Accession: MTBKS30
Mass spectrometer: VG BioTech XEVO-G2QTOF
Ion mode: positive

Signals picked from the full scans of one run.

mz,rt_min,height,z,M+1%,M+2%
224.164,6.00,2.1e2,-,-,-
564.197,6.00,2.0e2,-,-,-
1107.872,6.00,1.8e2,-,-,-
195.138,6.00,1.1e2,-,-,-
158.004,6.00,2.6e2,-,-,-
972.028,6.00,1.7e2,-,-,-
1108.447,6.00,1.5e2,-,-,-
969.895,6.00,1.4e2,-,-,-
148.060,6.00,1.3e2,-,-,-
1082.896,6.01,2.3e2,-,-,-
564.203,6.01,2.1e2,-,-,-
154.990,6.01,1.6e2,-,-,-
1083.038,6.01,2.6e2,-,-,-
1077.156,6.01,1.6e2,-,-,-
188.955,6.01,1.3e2,-,-,-
1077.301,6.01,1.2e2,-,-,-
1082.166,6.02,2.1e2,-,-,-
1262.866,6.02,2.0e2,1,34,-
947.393,6.02,1.6e2,-,-,-
565.198,6.02,1.3e2,-,-,-
947.278,6.02,1.2e2,-,-,-
570.224,6.03,1.8e2,-,-,-
184.990,6.03,1.2e2,-,-,-
1082.325,6.03,2.4e2,-,-,-
147.929,6.03,1.5e2,-,-,-
969.275,6.03,1.4e2,-,-,-
194.123,6.03,1.4e2,-,-,-
295.225,6.03,1.4e2,-,-,-
1083.616,6.03,1.3e2,-,-,-
130.009,6.03,1.2e2,-,-,-
1108.335,6.03,1.2e2,-,-,-
169.121,6.03,1.1e2,-,-,-
1106.039,6.03,1.1e2,-,-,-
572.257,6.04,2.6e2,-,-,-
492.173,6.04,2.8e2,-,-,-
155.068,6.04,1.6e2,-,-,-
971.919,6.04,1.2e2,-,-,-
1076.871,6.05,2.1e2,-,-,-
212.137,6.05,1.8e2,-,-,-
147.116,6.05,1.8e2,-,-,-
157.119,6.05,1.1e2,-,-,-
1076.892,6.05,2.3e2,-,-,-
149.929,6.05,1.8e2,-,-,-
969.787,6.05,1.6e2,-,-,-
224.160,6.05,1.5e2,-,-,-
1263.039,6.05,1.9e2,-,-,-
970.025,6.05,1.4e2,-,-,-
1077.746,6.05,1.2e2,-,-,-
110.019,6.06,3.4e2,-,-,-
1107.884,6.06,2.3e2,-,-,-
947.913,6.06,2.2e2,-,-,-
1256.389,6.06,1.7e2,-,-,-
1108.171,6.06,1.7e2,-,-,-
947.392,6.06,1.5e2,-,-,-
1292.204,6.06,1.2e2,-,-,-
1082.473,6.06,3.1e2,-,-,-
151.110,6.06,3.0e2,-,-,-
223.989,6.06,1.7e2,-,-,-
142.122,6.06,1.1e2,-,-,-
572.233,6.06,1.1e2,-,-,-
1105.738,6.06,1.1e2,-,-,-
969.663,6.06,2.3e2,-,-,-
969.773,6.06,1.8e2,-,-,-
947.522,6.06,1.8e2,2,85,-
1082.183,6.06,1.3e2,-,-,-
1077.171,6.07,2.6e2,-,-,-
139.987,6.07,1.6e2,-,-,-
1263.546,6.07,1.5e2,2,95,-
89.505,6.07,1.3e2,-,-,-
1083.335,6.07,1.2e2,-,-,-
113.962,6.07,1.2e2,-,-,-
186.956,6.07,2.7e2,-,-,-
128.948,6.07,2.6e2,-,-,-
1083.175,6.07,2.0e2,-,-,-
847.584,6.07,1.4e2,-,-,-
102.032,6.07,1.3e2,-,-,-
1262.367,6.07,1.1e2,3,275,-
1082.912,6.08,1.9e2,-,-,-
1108.447,6.08,1.9e2,-,-,-
223.171,6.08,1.4e2,-,-,-
1256.196,6.08,1.8e2,3,115,-
969.269,6.08,1.3e2,-,-,-
543.275,6.08,1.2e2,-,-,-
130.051,6.08,1.1e2,-,-,-
1263.053,6.08,1.8e2,-,-,-
389.189,6.08,1.6e2,-,-,-
186.963,6.08,1.6e2,-,-,-
90.503,6.08,1.5e2,-,-,-
777.362,6.08,1.5e2,-,-,-
1076.883,6.08,1.5e2,-,-,-
182.960,6.08,1.2e2,-,-,-
111.518,6.08,1.2e2,-,-,-
563.212,6.09,2.3e2,-,-,-
1262.714,6.09,1.6e2,-,-,-
1107.453,6.09,1.4e2,-,-,-
1083.443,6.09,1.2e2,-,-,-
1077.156,6.09,2.2e2,-,-,-
1083.199,6.09,2.1e2,-,-,-
1082.166,6.09,1.6e2,-,-,-
970.141,6.09,1.5e2,-,-,-
